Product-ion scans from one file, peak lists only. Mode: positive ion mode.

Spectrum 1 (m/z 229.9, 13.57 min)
212.0 | 1000
184.0 | 588
115.9 | 530
158.9 | 467
211.0 | 442
69.9 | 438
114.9 | 436
181.0 | 280
213.0 | 227
186.0 | 200
183.1 | 192
113.9 | 186
141.0 | 101
166.0 | 82
86.0 | 47
96.8 | 43
182.0 | 40
116.9 | 36
194.1 | 30
220.4 | 28
201.0 | 26
138.9 | 25
132.9 | 24
112.9 | 23
167.1 | 22
89.7 | 21

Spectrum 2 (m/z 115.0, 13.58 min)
69.8 | 1000
96.9 | 222
85.8 | 182
86.9 | 91

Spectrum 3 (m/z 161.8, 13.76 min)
142.9 | 1000
143.9 | 798
59.8 | 328
102.9 | 286
114.9 | 227
132.8 | 85
101.9 | 84
129.9 | 72
89.8 | 57
100.9 | 47
144.9 | 46
119.9 | 40
115.9 | 26
113.0 | 23
124.8 | 21
134.0 | 21

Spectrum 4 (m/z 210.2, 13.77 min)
192.0 | 1000
181.0 | 992
165.9 | 363
163.9 | 225
183.0 | 190
193.0 | 189
191.0 | 179
182.0 | 156
193.9 | 141
135.9 | 124
124.9 | 114
164.9 | 89
199.9 | 78
152.9 | 78
169.0 | 77
84.0 | 74
95.9 | 67
137.9 | 58
166.9 | 57
200.6 | 48
69.9 | 48
85.9 | 39
163.0 | 38
180.5 | 37
110.0 | 37
151.0 | 35
150.0 | 35
139.1 | 33

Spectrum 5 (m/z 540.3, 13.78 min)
521.2 | 1000
522.2 | 692
523.2 | 278
530.4 | 266
424.2 | 232
495.2 | 222
410.2 | 178
411.3 | 160
496.2 | 148
529.8 | 145
425.2 | 113
531.0 | 106
343.3 | 93
426.2 | 91
509.3 | 90
392.2 | 90
439.4 | 83
479.0 | 81
478.3 | 80
482.1 | 75
393.1 | 74
465.1 | 71
329.3 | 69
442.2 | 68
423.2 | 67
503.2 | 66
510.2 | 61
517.0 | 59

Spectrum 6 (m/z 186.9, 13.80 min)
169.0 | 1000
167.9 | 767
158.0 | 137
139.9 | 82
112.8 | 64
122.0 | 64
137.8 | 60
113.9 | 56
69.9 | 45
170.1 | 41
177.0 | 38
105.9 | 37
141.0 | 36
116.0 | 35
105.0 | 27
150.0 | 26
127.1 | 21
125.9 | 21
159.0 | 20

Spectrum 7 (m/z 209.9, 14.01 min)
181.0 | 1000
192.0 | 796
165.9 | 343
191.0 | 212
164.0 | 203
182.0 | 115
135.9 | 114
124.9 | 114
199.9 | 113
193.0 | 107
165.0 | 88
152.9 | 82
162.9 | 58
110.0 | 49
95.9 | 47
167.9 | 42
83.9 | 41
167.1 | 41
137.9 | 37
148.9 | 35
169.0 | 35
200.9 | 34
147.9 | 28
150.0 | 27
139.1 | 26
151.1 | 25
122.9 | 24
126.0 | 24

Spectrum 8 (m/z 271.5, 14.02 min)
253.0 | 1000
211.1 | 332
254.1 | 203
225.0 | 124
252.0 | 122
228.1 | 92
210.1 | 69
212.0 | 63
229.0 | 57
166.0 | 43
227.0 | 37
262.0 | 36
112.0 | 27
158.1 | 26
236.9 | 21

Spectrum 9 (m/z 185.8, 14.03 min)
166.9 | 1000
167.9 | 397
104.9 | 285
168.9 | 192
157.0 | 128
175.7 | 60
138.9 | 53
140.0 | 48
158.1 | 36
155.0 | 34
137.0 | 21
122.0 | 21
141.0 | 20

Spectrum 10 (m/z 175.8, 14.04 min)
167.1 | 1000
161.5 | 306
165.9 | 215
140.1 | 150
136.8 | 133
153.1 | 129
148.5 | 114
167.9 | 104
125.5 | 92
133.1 | 62
84.1 | 45
157.1 | 28

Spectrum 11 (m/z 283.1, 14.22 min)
192.0 | 1000
273.0 | 436
192.6 | 119
264.1 | 92
265.0 | 75
150.0 | 72
273.7 | 72
266.0 | 33

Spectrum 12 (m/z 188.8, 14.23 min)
145.9 | 1000
146.9 | 201
143.9 | 116
169.9 | 90
170.9 | 78
142.0 | 71
123.9 | 70
179.0 | 29
171.9 | 26
129.0 | 25
145.0 | 23
143.0 | 22

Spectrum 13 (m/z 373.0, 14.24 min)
355.1 | 1000
354.1 | 388
356.1 | 288
281.9 | 270
192.1 | 263
147.0 | 148
328.1 | 139
192.9 | 137
257.0 | 135
343.3 | 118
364.1 | 100
129.1 | 96
283.2 | 89
364.8 | 88
282.7 | 84
255.2 | 83
299.5 | 81
329.1 | 75
258.1 | 73
327.1 | 72
226.1 | 71
242.0 | 70
313.1 | 66
363.3 | 62
245.1 | 59
341.8 | 56
240.2 | 56
351.4 | 55

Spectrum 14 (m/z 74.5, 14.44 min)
61.8 | 1000
70.8 | 904
55.9 | 498
62.7 | 417
56.9 | 372
52.9 | 263
50.8 | 140
71.4 | 48
53.9 | 30

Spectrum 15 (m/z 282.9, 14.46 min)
192.0 | 1000
273.1 | 495
192.6 | 147
264.1 | 95
265.0 | 92
150.0 | 88
273.6 | 41

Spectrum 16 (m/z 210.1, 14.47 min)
181.0 | 1000
192.0 | 823
166.0 | 348
163.9 | 233
191.0 | 205
124.9 | 138
182.0 | 133
136.0 | 129
193.0 | 124
152.8 | 96
95.9 | 85
164.9 | 78
167.1 | 64
109.8 | 63
183.1 | 62
83.8 | 62
194.0 | 60
199.9 | 54
163.0 | 50
137.9 | 46
200.5 | 39
168.9 | 39
69.8 | 32
149.0 | 30
123.0 | 28
136.9 | 25
168.0 | 24
147.9 | 22

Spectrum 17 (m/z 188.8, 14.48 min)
145.9 | 1000
146.9 | 174
143.9 | 117
169.9 | 73
170.9 | 69
142.0 | 58
123.9 | 53
171.9 | 25
142.9 | 21
145.0 | 21

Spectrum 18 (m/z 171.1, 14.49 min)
128.9 | 1000
142.9 | 911
151.9 | 862
142.0 | 729
85.8 | 668
126.0 | 382
153.0 | 378
99.9 | 312
109.9 | 253
123.9 | 253
68.8 | 151
94.0 | 135
83.9 | 110
154.1 | 108
126.9 | 107
95.9 | 105
155.1 | 101
140.0 | 96
127.8 | 89
138.5 | 78
135.0 | 64
114.1 | 61
130.0 | 53
103.0 | 52
147.2 | 51
159.3 | 43
98.7 | 37
112.1 | 35

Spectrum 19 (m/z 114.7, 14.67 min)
85.8 | 1000
69.8 | 453
96.8 | 168
86.8 | 105
95.9 | 71
71.8 | 40
78.9 | 30

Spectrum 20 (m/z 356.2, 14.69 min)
338.1 | 1000
337.0 | 979
147.0 | 951
129.9 | 467
209.0 | 451
310.1 | 343
339.2 | 310
129.0 | 306
346.7 | 283
311.2 | 246
312.1 | 161
265.4 | 144
284.9 | 144
267.1 | 142
240.1 | 127
148.0 | 118
309.0 | 116
181.0 | 111
174.0 | 107
212.2 | 105
326.1 | 99
227.1 | 96
226.1 | 93
224.1 | 85
258.1 | 82
347.3 | 82
251.1 | 76
241.0 | 76

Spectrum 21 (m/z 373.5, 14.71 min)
355.1 | 1000
354.1 | 556
356.1 | 554
364.0 | 289
328.1 | 177
282.5 | 169
147.1 | 166
283.2 | 162
193.0 | 152
343.0 | 140
255.2 | 133
299.0 | 108
226.2 | 103
257.1 | 102
363.3 | 100
327.2 | 99
300.1 | 97
337.2 | 96
192.0 | 90
259.1 | 89
314.4 | 77
229.2 | 75
225.0 | 75
338.2 | 73
258.0 | 73
344.1 | 69
330.3 | 69
253.0 | 67

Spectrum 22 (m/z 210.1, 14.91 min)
192.0 | 1000
181.0 | 999
165.9 | 369
193.0 | 228
163.9 | 200
191.1 | 159
182.0 | 154
183.0 | 142
194.0 | 118
136.0 | 115
124.9 | 111
165.0 | 92
169.0 | 87
152.9 | 84
200.8 | 77
95.9 | 72
137.9 | 72
166.9 | 70
200.0 | 62
149.9 | 48
110.0 | 46
69.8 | 44
83.8 | 44
162.9 | 42
121.9 | 38
148.0 | 33
149.0 | 31
126.0 | 30

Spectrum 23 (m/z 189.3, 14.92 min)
145.9 | 1000
146.9 | 132
143.9 | 123
170.9 | 113
169.9 | 78
142.0 | 73
123.9 | 59
142.9 | 57
171.9 | 51
128.9 | 37
85.9 | 28
125.9 | 22
129.9 | 20
144.9 | 20

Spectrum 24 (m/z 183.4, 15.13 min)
165.0 | 1000
165.9 | 222
136.0 | 166
137.0 | 54
109.0 | 25

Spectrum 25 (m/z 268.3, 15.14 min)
249.1 | 1000
136.0 | 857
202.9 | 497
250.1 | 437
251.0 | 94
221.0 | 57
204.0 | 48
258.1 | 46
222.1 | 46
210.9 | 43
223.1 | 37
237.1 | 33
168.9 | 26
224.1 | 26
240.1 | 25
239.1 | 23
259.3 | 22
129.9 | 22
176.9 | 21

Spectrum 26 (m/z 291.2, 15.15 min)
200.0 | 1000
280.9 | 196
272.0 | 149
273.1 | 89
200.5 | 56
281.7 | 34
175.0 | 29
234.1 | 24
244.0 | 24
242.2 | 21
245.1 | 20

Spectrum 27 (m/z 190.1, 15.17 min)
129.8 | 1000
144.9 | 774
130.9 | 693
160.9 | 465
144.0 | 411
128.9 | 267
159.8 | 255
172.1 | 223
149.0 | 174
148.0 | 115
176.8 | 104
147.2 | 99
178.9 | 92
142.8 | 66
159.1 | 64
110.1 | 48
162.0 | 39
120.1 | 31
171.3 | 22

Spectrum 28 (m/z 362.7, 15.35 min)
345.1 | 1000
344.1 | 980
273.0 | 917
352.8 | 404
249.0 | 287
231.1 | 281
332.3 | 197
281.0 | 190
346.0 | 151
318.0 | 144
343.5 | 140
319.1 | 134
317.0 | 126
340.8 | 120
354.9 | 107
353.7 | 97
263.1 | 97
246.0 | 93
263.9 | 93
233.0 | 88
248.1 | 87
147.1 | 83
338.0 | 80
271.4 | 80
335.2 | 76
243.2 | 76
334.0 | 75
217.0 | 74

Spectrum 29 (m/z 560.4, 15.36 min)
541.2 | 1000
542.2 | 957
392.1 | 571
543.2 | 385
550.5 | 345
245.1 | 291
430.1 | 207
446.3 | 191
515.2 | 185
316.1 | 176
431.2 | 175
461.3 | 169
549.8 | 169
445.2 | 153
516.2 | 146
244.2 | 136
523.4 | 129
428.2 | 127
413.1 | 123
544.2 | 117
524.1 | 112
500.3 | 107
412.2 | 92
444.2 | 91
517.1 | 90
447.4 | 89
502.4 | 84
217.0 | 82

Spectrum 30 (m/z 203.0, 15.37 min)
184.9 | 1000
143.0 | 599
112.9 | 342
186.0 | 220
174.9 | 181
183.8 | 106
194.0 | 94
74.0 | 92
192.0 | 78
158.0 | 76
86.0 | 71
161.1 | 64
157.0 | 54
130.0 | 53
173.1 | 48
132.0 | 43
97.9 | 41
144.0 | 39
186.8 | 39
175.8 | 34
194.5 | 33
162.0 | 32
118.0 | 31
130.9 | 30
189.9 | 30
170.1 | 28
156.4 | 26
195.2 | 25

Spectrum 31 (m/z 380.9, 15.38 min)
362.1 | 1000
363.1 | 629
290.0 | 443
371.3 | 311
364.0 | 221
290.9 | 203
249.0 | 182
267.0 | 169
372.6 | 163
344.0 | 157
370.6 | 130
195.1 | 123
338.1 | 110
345.2 | 109
336.1 | 105
281.0 | 99
333.9 | 95
332.2 | 88
191.0 | 84
283.3 | 81
251.1 | 78
156.0 | 75
337.1 | 72
200.0 | 71
300.2 | 71
266.1 | 71
320.1 | 70
270.2 | 68

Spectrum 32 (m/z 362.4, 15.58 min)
343.0 | 1000
246.0 | 906
344.1 | 743
245.0 | 460
345.0 | 421
229.0 | 378
213.9 | 299
352.9 | 236
231.0 | 174
319.1 | 173
352.1 | 168
247.3 | 141
317.1 | 133
281.2 | 129
229.9 | 124
147.0 | 118
248.9 | 117
215.0 | 109
289.9 | 98
262.2 | 94
340.8 | 94
272.1 | 92
182.0 | 89
301.2 | 88
241.9 | 83
300.3 | 76
339.4 | 76
332.2 | 73

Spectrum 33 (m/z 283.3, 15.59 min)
192.0 | 1000
273.0 | 389
192.7 | 338
273.8 | 206
265.1 | 156
266.1 | 95
264.1 | 83
149.9 | 64
252.1 | 32
238.0 | 26
248.0 | 22
239.0 | 21

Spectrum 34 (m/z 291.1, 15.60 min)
200.0 | 1000
281.0 | 195
272.0 | 183
273.1 | 131
200.5 | 74
281.7 | 69
175.1 | 39
242.2 | 33
254.1 | 32
234.0 | 31
274.2 | 28
244.0 | 27
161.1 | 25
247.0 | 23
246.1 | 21

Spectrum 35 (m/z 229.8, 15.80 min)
212.0 | 1000
184.0 | 564
115.9 | 525
158.9 | 459
114.9 | 435
69.8 | 408
211.1 | 407
180.9 | 251
213.0 | 193
183.0 | 186
113.9 | 159
186.0 | 138
140.9 | 89
166.0 | 81
201.0 | 39
85.9 | 36
139.0 | 36
220.5 | 35
194.1 | 30
181.9 | 30
112.9 | 29
116.9 | 26
185.0 | 26
170.0 | 24
96.9 | 21

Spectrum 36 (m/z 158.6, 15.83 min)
112.9 | 1000
111.9 | 728
116.9 | 167
114.9 | 159
140.9 | 122
69.8 | 104
98.9 | 65
113.9 | 57
115.9 | 52
99.8 | 45
96.9 | 21

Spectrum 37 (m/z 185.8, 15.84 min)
166.9 | 1000
167.9 | 401
104.9 | 393
169.0 | 233
157.0 | 219
139.1 | 70
140.0 | 66
158.0 | 60
175.5 | 49
142.0 | 39
154.9 | 30
141.0 | 26
176.0 | 26
69.9 | 24
112.9 | 23
138.0 | 21
137.0 | 21

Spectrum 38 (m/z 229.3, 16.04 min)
211.0 | 1000
212.0 | 752
115.9 | 419
159.0 | 399
184.0 | 399
114.9 | 332
69.8 | 298
181.0 | 238
183.0 | 185
113.9 | 152
210.1 | 148
213.1 | 118
193.1 | 96
166.0 | 76
169.0 | 76
186.1 | 73
140.9 | 71
175.0 | 48
168.0 | 40
85.9 | 34
138.9 | 34
201.0 | 33
129.0 | 26
182.1 | 25
194.0 | 25
97.0 | 23
185.0 | 22
220.0 | 21

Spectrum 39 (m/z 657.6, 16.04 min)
556.3 | 1000
639.3 | 729
595.4 | 487
557.3 | 276
640.3 | 257
613.3 | 224
596.4 | 146
638.2 | 70
336.1 | 64
449.3 | 63
614.3 | 61
538.3 | 47
362.2 | 32
593.2 | 27
477.3 | 27
510.3 | 25
459.2 | 24

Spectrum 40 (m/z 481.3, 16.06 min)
463.2 | 1000
462.2 | 540
365.1 | 392
472.0 | 258
464.2 | 234
437.3 | 208
366.2 | 188
352.2 | 173
471.1 | 131
436.2 | 119
465.2 | 119
301.1 | 110
334.1 | 107
421.0 | 98
349.1 | 96
458.7 | 92
350.1 | 90
445.1 | 90
368.2 | 88
367.2 | 88
419.2 | 79
391.1 | 74
381.2 | 73
351.1 | 71
423.6 | 66
382.1 | 64
451.1 | 61
467.1 | 60

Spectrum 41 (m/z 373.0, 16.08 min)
355.3 | 1000
364.1 | 546
300.8 | 515
340.8 | 444
250.5 | 404
320.1 | 396
356.2 | 315
316.7 | 273
280.0 | 271
350.3 | 218
309.4 | 203
242.9 | 162
354.5 | 158
359.2 | 143
324.3 | 142
313.2 | 141
257.2 | 140
235.2 | 133
130.0 | 118
230.0 | 64
231.0 | 63
118.0 | 43
268.4 | 41

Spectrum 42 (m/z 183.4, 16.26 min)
165.0 | 1000
136.0 | 163
165.9 | 148
137.0 | 36

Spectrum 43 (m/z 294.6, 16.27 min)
276.0 | 1000
277.1 | 543
248.2 | 326
161.1 | 256
275.1 | 246
284.8 | 229
249.2 | 169
251.0 | 159
250.1 | 140
195.0 | 105
267.1 | 102
264.3 | 93
285.9 | 90
234.8 | 89
247.1 | 89
233.9 | 87
206.1 | 79
252.0 | 78
172.2 | 65
166.1 | 64
278.2 | 64
265.4 | 55
253.1 | 53
136.0 | 49
271.7 | 49
129.0 | 46
204.1 | 45
287.5 | 44

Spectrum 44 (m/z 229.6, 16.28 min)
212.1 | 1000
183.9 | 574
115.9 | 540
158.9 | 456
211.0 | 441
114.9 | 422
69.8 | 394
181.0 | 283
183.0 | 231
213.0 | 221
113.9 | 218
186.0 | 166
166.0 | 109
140.9 | 93
85.9 | 47
139.0 | 43
201.0 | 40
96.9 | 37
182.0 | 34
219.9 | 32
194.0 | 31
112.9 | 28
220.8 | 27
116.9 | 25
185.0 | 25
132.9 | 23

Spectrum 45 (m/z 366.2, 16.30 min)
337.3 | 1000
348.2 | 502
347.1 | 452
321.1 | 234
336.5 | 232
322.3 | 217
356.3 | 209
323.2 | 181
320.3 | 147
349.2 | 138
236.0 | 131
324.5 | 124
293.1 | 119
342.8 | 118
296.2 | 102
269.0 | 91
295.2 | 89
192.1 | 87
330.2 | 86
253.9 | 85
306.0 | 74
303.0 | 73
265.0 | 72
210.8 | 66
198.2 | 62
212.9 | 57
252.1 | 55
266.4 | 55

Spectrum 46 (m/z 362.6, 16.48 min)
344.1 | 1000
345.2 | 535
353.4 | 241
230.9 | 237
352.4 | 235
249.0 | 222
343.1 | 203
273.1 | 172
332.2 | 152
354.2 | 139
247.9 | 127
216.1 | 123
215.0 | 108
246.1 | 106
230.0 | 105
247.1 | 105
346.2 | 102
317.2 | 95
327.1 | 88
319.2 | 87
316.2 | 86
129.0 | 83
318.1 | 83
348.1 | 77
234.0 | 76
197.2 | 75
272.2 | 74
182.1 | 73

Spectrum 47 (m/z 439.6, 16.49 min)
229.0 | 1000
326.1 | 699
324.1 | 637
211.1 | 411
244.1 | 335
421.2 | 221
327.1 | 163
325.2 | 160
422.2 | 126
230.0 | 114
420.2 | 105
183.0 | 76
212.0 | 69
311.2 | 63
259.1 | 59
293.0 | 58
308.0 | 56
213.1 | 53
429.7 | 48
342.1 | 37
365.0 | 34
393.2 | 33
423.2 | 32
395.1 | 30
394.1 | 29
426.9 | 28
341.1 | 27
381.3 | 27

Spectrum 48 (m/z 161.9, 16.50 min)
142.9 | 1000
143.9 | 788
59.8 | 301
102.9 | 246
114.9 | 231
132.9 | 100
101.9 | 97
89.9 | 54
100.9 | 53
144.9 | 49
129.9 | 48
120.0 | 43
116.0 | 30
133.9 | 25
119.0 | 21

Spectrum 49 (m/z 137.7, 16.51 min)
119.9 | 1000
80.8 | 502
109.9 | 369
93.8 | 289
94.9 | 239
126.4 | 230
125.6 | 208
118.9 | 201
108.9 | 187
121.0 | 182
123.8 | 114
127.8 | 110
95.9 | 96
124.9 | 88
56.9 | 74
117.4 | 72
81.9 | 68
128.5 | 61
114.5 | 57
129.5 | 56
115.5 | 43
96.9 | 40
122.0 | 31
103.1 | 30
93.0 | 30
91.0 | 30
91.9 | 28
108.0 | 28

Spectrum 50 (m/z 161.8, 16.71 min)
142.9 | 1000
143.9 | 769
59.8 | 350
102.9 | 272
114.9 | 222
132.8 | 97
101.9 | 95
129.9 | 70
90.0 | 58
100.9 | 56
119.8 | 40
145.0 | 35
115.9 | 25
133.9 | 25

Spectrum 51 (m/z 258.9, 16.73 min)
240.0 | 1000
241.0 | 693
222.1 | 295
129.0 | 246
143.9 | 127
213.1 | 108
242.0 | 78
214.1 | 75
223.1 | 59
212.0 | 55
103.9 | 52
250.2 | 41
83.9 | 34
231.0 | 31
199.1 | 31
249.0 | 26
249.6 | 25
89.8 | 24
230.0 | 22
215.1 | 21

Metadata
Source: Streptomyces coelicolor
MS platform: LTQ FT
Preparation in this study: nanoDESI-MS directly from colonies on agar; polar and non-polar extraction solvents; LTQ FT instrument.
Run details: material: colony on agar; treatment: untreated control; method: nanoDESI-MS polar
Project: Streptomyces coelicolor vs. bacterial signaling molecules
Repository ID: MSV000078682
